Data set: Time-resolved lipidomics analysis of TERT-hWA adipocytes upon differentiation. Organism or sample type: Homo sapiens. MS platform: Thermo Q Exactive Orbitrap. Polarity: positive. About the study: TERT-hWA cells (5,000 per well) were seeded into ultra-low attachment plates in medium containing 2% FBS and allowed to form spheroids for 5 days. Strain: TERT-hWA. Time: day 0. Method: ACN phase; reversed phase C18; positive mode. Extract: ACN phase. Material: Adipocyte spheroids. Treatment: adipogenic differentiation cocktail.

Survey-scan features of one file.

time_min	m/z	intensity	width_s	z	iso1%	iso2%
14.40	304.212	4.7e4	177	-	-	-
14.40	328.248	4.1e4	69	-	-	-
14.44	409.272	5.5e4	206	-	-	-
14.44	278.132	4.3e4	35	-	-	-
14.44	702.413	4.3e4	16	-	-	-
14.49	750.559	4.4e4	35	-	-	-
14.49	274.171	4.4e4	64	-	-	-
14.49	338.269	3.7e4	46	-	-	-
14.53	604.791	3.9e4	125	-	-	-
14.53	421.889	3.7e4	43	-	-	-
14.53	582.863	3.5e4	27	-	-	-
14.57	336.238	3.7e4	38	-	-	-
14.62	488.956	4.1e4	27	-	-	-
14.62	293.210	4.0e4	72	-	-	-
14.66	309.284	3.8e4	32	-	-	-
14.75	538.800	4.6e4	24	-	-	-
14.80	495.835	4.2e4	32	-	-	-
14.80	536.879	4.0e4	43	-	-	-
14.84	429.319	3.7e4	13	-	-	-
14.88	830.809	4.7e4	225	-	-	-
14.88	845.800	3.8e4	56	-	-	-
14.88	489.877	3.5e4	35	-	-	-
14.88	479.394	3.4e4	37	-	-	-
14.88	321.206	3.4e4	21	-	-	-
14.93	415.186	3.4e4	27	-	-	-
14.93	279.180	3.2e4	27	-	-	-
14.97	800.306	1.0e5	13	-	-	-
14.97	801.307	9.0e4	11	1	54	-
14.97	1032.774	4.7e4	56	-	-	-
14.97	476.905	4.4e4	59	-	-	-
14.97	708.820	4.4e4	56	-	-	-
14.97	332.006	4.2e4	115	-	-	-
14.97	448.351	4.2e4	21	-	-	-
14.97	562.521	4.0e4	27	-	-	-
14.97	284.186	3.9e4	48	-	-	-
14.97	630.806	3.6e4	24	-	-	-
15.02	640.588	5.4e4	27	-	-	-
15.06	645.544	8.7e4	29	-	-	-
15.06	694.719	7.3e4	19	-	-	-
15.06	631.555	5.5e4	11	-	-	-
15.11	373.140	4.0e4	37	-	-	-
15.11	310.201	3.8e4	27	-	-	-
15.11	513.372	3.7e4	16	-	-	-
15.20	619.528	8.9e4	16	-	-	-
15.20	341.194	4.2e4	32	-	-	-
15.20	488.956	4.2e4	24	-	-	-
15.20	295.943	4.0e4	37	-	-	-
15.24	285.243	3.7e4	11	-	-	-
15.28	312.253	4.1e4	91	-	-	-
15.28	383.169	3.8e4	11	-	-	-
15.28	260.194	3.5e4	32	-	-	-
15.33	801.686	6.5e4	53	-	-	-
15.33	480.159	3.8e4	56	-	-	-
15.37	470.812	4.3e4	109	-	-	-
15.37	390.249	4.0e4	24	-	-	-
15.42	400.828	4.6e4	21	-	-	-
15.42	283.176	4.0e4	40	-	-	-
15.46	278.132	3.8e4	19	-	-	-
15.46	311.221	3.7e4	37	-	-	-
15.51	338.269	4.2e4	13	-	-	-
15.51	305.252	4.1e4	24	-	-	-
15.51	613.184	4.0e4	48	-	-	-
15.51	344.035	4.0e4	35	-	-	-
15.55	397.184	4.8e4	96	-	-	-
15.59	326.254	4.6e4	122	-	-	-
15.59	538.801	4.0e4	37	-	-	-
15.64	300.254	4.3e4	101	-	-	-
15.68	298.246	3.6e4	16	-	-	-
15.73	384.348	4.0e4	51	-	-	-
15.73	336.238	3.2e4	19	-	-	-
15.82	640.835	4.0e4	35	-	-	-
15.82	320.244	3.9e4	133	-	-	-
15.82	606.788	3.8e4	29	-	-	-
15.86	373.140	3.5e4	24	-	-	-
15.90	351.178	4.3e4	27	-	-	-
15.90	628.194	3.7e4	19	-	-	-
15.90	625.850	3.7e4	18	-	-	-
15.95	300.114	4.5e4	80	-	-	-
15.99	635.880	4.4e4	112	-	-	-
16.04	322.296	4.1e4	72	-	-	-
16.04	330.264	4.1e4	32	-	-	-
16.04	252.181	3.5e4	24	-	-	-
16.08	431.238	4.8e4	128	-	-	-
16.08	295.943	4.0e4	19	-	-	-
16.08	427.847	3.8e4	19	-	-	-
16.13	420.969	4.4e4	42	-	-	-
16.13	393.288	4.1e4	24	-	-	-
16.13	383.169	4.1e4	43	-	-	-
16.21	820.779	4.7e4	98	-	-	-
16.21	267.269	3.8e4	21	-	-	-
16.26	332.916	5.7e4	738	-	-	-
16.26	305.252	4.4e4	27	-	-	-
16.26	353.157	4.1e4	59	-	-	-
16.30	479.394	3.6e4	24	-	-	-
16.35	400.903	5.0e4	476	-	-	-
16.35	536.878	3.9e4	21	-	-	-
16.39	271.227	5.0e4	133	-	-	-
16.39	489.876	3.5e4	19	-	-	-
16.44	538.800	3.7e4	24	-	-	-
16.48	625.850	3.9e4	24	-	-	-
16.48	1032.774	3.8e4	35	-	-	-
16.48	298.246	3.6e4	30	-	-	-
16.53	397.184	4.7e4	69	-	-	-
16.53	420.260	4.6e4	275	-	-	-
16.53	274.171	4.5e4	29	-	-	-
16.53	628.194	4.3e4	24	-	-	-
16.53	845.800	4.2e4	56	-	-	-
16.53	448.351	4.1e4	13	-	-	-
16.53	954.757	3.8e4	19	-	-	-
16.57	647.560	8.6e4	11	-	-	-
16.57	462.147	6.6e4	173	-	-	-
16.57	409.272	4.7e4	229	-	-	-
16.57	279.180	4.4e4	109	-	-	-
16.62	327.382	4.5e4	141	-	-	-
16.62	319.285	4.0e4	40	-	-	-
16.66	421.889	3.8e4	45	-	-	-
16.70	276.217	5.4e4	640	-	-	-
16.70	888.769	3.8e4	40	-	-	-
16.75	432.919	4.4e4	32	-	-	-
16.75	439.872	3.9e4	27	-	-	-
16.84	265.105	4.1e4	19	-	-	-
16.84	252.181	3.4e4	24	-	-	-
16.88	702.537	5.1e4	163	-	-	-
16.88	385.293	3.6e4	19	-	-	-
16.93	920.313	1.2e5	13	1	82	76
16.93	672.627	7.6e4	11	-	-	-
16.93	276.119	4.0e4	59	-	-	-
16.93	274.189	3.7e4	27	-	-	-
16.93	294.264	3.4e4	19	-	-	-
16.97	304.212	4.2e4	120	-	-	-
16.97	604.790	4.1e4	53	-	-	-
16.97	315.150	3.7e4	24	-	-	-
17.01	406.330	3.9e4	43	-	-	-
17.06	674.775	3.5e4	27	-	-	-
17.10	309.284	4.6e4	155	-	-	-
17.10	350.218	4.5e4	96	-	-	-
17.10	344.207	4.3e4	19	-	-	-
17.10	334.295	3.8e4	29	-	-	-
17.15	286.274	4.2e4	157	-	-	-
17.15	272.941	4.1e4	53	-	-	-
17.15	393.288	4.0e4	24	-	-	-
17.15	369.298	3.7e4	51	-	-	-
17.15	341.267	3.7e4	27	-	-	-
17.19	665.461	4.3e4	27	-	-	-
17.19	302.233	3.8e4	19	-	-	-
17.19	489.877	3.2e4	27	-	-	-
17.24	284.186	4.5e4	53	-	-	-
17.24	538.801	4.3e4	107	-	-	-
17.24	330.264	4.2e4	16	-	-	-
17.24	326.254	4.0e4	19	-	-	-
17.24	328.321	3.9e4	13	-	-	-
17.28	446.888	7.9e4	932	-	-	-
17.28	271.227	4.7e4	35	-	-	-
17.28	628.194	4.0e4	24	-	-	-
17.32	305.252	4.3e4	59	-	-	-
17.32	312.253	4.0e4	13	-	-	-
17.32	688.521	3.8e4	16	-	-	-
17.37	265.105	3.9e4	30	-	-	-
17.46	480.159	4.5e4	83	-	-	-
17.50	352.234	5.4e4	417	-	-	-
17.50	337.163	3.9e4	45	-	-	-
17.55	357.204	4.2e4	72	-	-	-
17.55	319.285	3.8e4	19	-	-	-
17.59	803.544	4.9e4	413	-	-	-
17.64	635.880	5.3e4	67	-	-	-
17.64	455.314	5.2e4	262	-	-	-
17.64	399.200	4.9e4	99	-	-	-
17.64	448.351	4.0e4	61	-	-	-
17.64	322.296	4.0e4	77	-	-	-
17.64	441.211	3.6e4	21	-	-	-
17.68	820.779	4.5e4	24	-	-	-
17.68	351.178	4.4e4	99	-	-	-
17.68	631.810	4.3e4	37	-	-	-
17.68	295.190	4.2e4	32	-	-	-
17.68	336.238	4.1e4	64	-	-	-
17.68	315.150	3.8e4	19	-	-	-
17.68	385.293	3.8e4	24	-	-	-
17.73	606.788	4.2e4	29	-	-	-
17.82	321.240	4.3e4	11	-	-	-
17.82	291.194	4.0e4	75	-	-	-
17.86	379.253	4.4e4	48	-	-	-
17.86	328.321	4.3e4	93	-	-	-
17.86	289.141	3.6e4	19	-	-	-
17.91	267.232	3.9e4	43	-	-	-
17.91	305.172	3.9e4	21	-	-	-
17.95	1129.319	1.5e5	11	1	101	70
17.95	1128.318	1.3e5	13	-	-	-
17.95	855.830	4.1e4	29	-	-	-
17.99	480.158	4.6e4	64	-	-	-
18.04	536.804	5.0e4	525	-	-	-
18.08	750.795	9.9e4	917	-	-	-
18.08	672.526	4.6e4	83	-	-	-
18.08	402.358	4.6e4	176	-	-	-
18.08	392.229	4.1e4	51	-	-	-
18.08	555.177	4.0e4	42	-	-	-
18.08	507.860	4.0e4	24	-	-	-
18.08	348.202	3.8e4	16	-	-	-
18.13	304.212	5.0e4	61	-	-	-
18.13	322.223	4.5e4	32	-	-	-
18.13	265.105	4.5e4	42	-	-	-
